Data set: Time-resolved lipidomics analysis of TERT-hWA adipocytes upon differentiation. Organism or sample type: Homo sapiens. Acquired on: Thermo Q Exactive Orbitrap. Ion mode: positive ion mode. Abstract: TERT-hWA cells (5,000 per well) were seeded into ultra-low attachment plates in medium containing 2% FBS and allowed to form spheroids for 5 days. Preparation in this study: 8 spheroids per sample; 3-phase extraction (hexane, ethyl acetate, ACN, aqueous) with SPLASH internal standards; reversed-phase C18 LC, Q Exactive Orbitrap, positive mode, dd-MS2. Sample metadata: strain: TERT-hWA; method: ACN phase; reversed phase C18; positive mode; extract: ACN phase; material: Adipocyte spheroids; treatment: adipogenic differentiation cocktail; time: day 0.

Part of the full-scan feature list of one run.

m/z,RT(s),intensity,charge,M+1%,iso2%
350.8223,448,2.7e4,-,-,-
283.1756,448,2.6e4,-,-,-
548.4682,451,1.1e5,1,46,-
520.4370,451,9.1e4,1,34,-
630.8051,451,7.3e4,1,39,-
447.3150,451,4.1e4,-,-,-
492.3678,451,3.7e4,-,-,-
469.2948,451,3.5e4,-,-,-
252.1811,451,3.3e4,-,-,-
447.3798,451,3.1e4,-,-,-
702.5367,451,3.0e4,-,-,-
265.1429,451,2.5e4,-,-,-
571.3788,453,5.4e4,-,-,-
301.9005,453,5.3e4,-,-,-
308.2073,453,3.5e4,-,-,-
266.1390,453,2.8e4,-,-,-
306.1914,456,4.5e4,-,-,-
886.7693,456,3.7e4,-,-,-
259.1524,456,3.0e4,-,-,-
469.3642,456,2.4e4,-,-,-
698.7923,459,5.3e4,-,-,-
776.8074,459,4.8e4,-,-,-
340.9308,459,3.5e4,-,-,-
830.8088,459,3.0e4,-,-,-
902.7536,459,2.7e4,-,-,-
640.8342,461,7.2e4,-,-,-
472.4378,461,7.1e4,-,-,-
427.3801,461,3.6e4,-,-,-
489.8767,461,3.2e4,-,-,-
616.8163,464,6.2e4,-,-,-
283.1904,464,3.3e4,-,-,-
336.2021,464,3.0e4,-,-,-
648.4632,467,9.4e4,-,-,-
573.8506,467,6.1e4,-,-,-
708.8208,467,5.8e4,-,-,-
604.4368,467,5.4e4,-,-,-
499.9052,467,5.3e4,-,-,-
307.1903,467,4.6e4,-,-,-
328.2484,467,3.8e4,-,-,-
541.4511,467,3.1e4,-,-,-
281.2112,467,2.8e4,-,-,-
285.2427,469,2.8e4,-,-,-
463.3193,472,8.1e4,-,-,-
499.3191,475,1.3e5,1,44,-
844.7943,475,3.6e4,-,-,-
589.3899,477,8.2e4,-,-,-
448.4367,477,6.0e4,-,-,-
778.5393,477,5.9e4,-,-,-
752.7913,477,3.9e4,-,-,-
628.1955,477,3.2e4,-,-,-
290.1602,477,3.0e4,-,-,-
319.2846,477,3.0e4,-,-,-
830.8080,477,2.6e4,-,-,-
672.7787,477,2.6e4,-,-,-
318.2279,480,6.0e4,-,-,-
964.7862,480,3.7e4,-,-,-
404.2649,480,3.2e4,-,-,-
563.8220,480,3.0e4,-,-,-
902.5768,483,9.7e4,1,52,-
804.5531,483,5.5e4,-,-,-
954.7574,483,2.8e4,-,-,-
538.1459,483,2.8e4,-,-,-
325.1998,485,3.1e4,-,-,-
280.2122,485,2.7e4,-,-,-
974.8144,485,2.7e4,-,-,-
787.8423,485,2.5e4,-,-,-
271.1535,488,3.2e4,-,-,-
544.4581,491,1.6e5,1,32,-
537.3563,491,8.5e4,-,-,-
378.9008,491,5.7e4,-,-,-
268.1547,491,4.9e4,-,-,-
495.8341,491,3.0e4,-,-,-
330.3006,493,2.9e4,-,-,-
332.2434,493,2.8e4,-,-,-
367.1734,493,2.7e4,-,-,-
393.3395,496,6.9e4,-,-,-
546.4888,496,2.4e4,-,-,-
497.3612,499,6.0e4,-,-,-
470.8124,499,3.8e4,-,-,-
805.5579,499,2.8e4,-,-,-
475.3790,501,5.7e4,-,-,-
445.3352,501,4.8e4,-,-,-
483.2916,501,4.5e4,-,-,-
371.1014,501,4.2e4,-,-,-
322.2954,501,2.9e4,-,-,-
414.3129,501,2.8e4,-,-,-
296.2073,501,2.7e4,-,-,-
427.2460,501,2.6e4,-,-,-
536.8787,504,2.7e4,-,-,-
257.0998,504,2.6e4,-,-,-
326.2688,504,2.6e4,-,-,-
298.2459,507,2.4e4,-,-,-
830.5766,509,8.3e4,-,-,-
852.5596,509,8.2e4,-,-,-
293.1732,509,4.5e4,-,-,-
497.2585,509,3.1e4,-,-,-
259.2055,509,2.8e4,-,-,-
285.2427,509,2.5e4,-,-,-
569.3644,512,1.0e5,-,-,-
678.5077,512,4.7e4,-,-,-
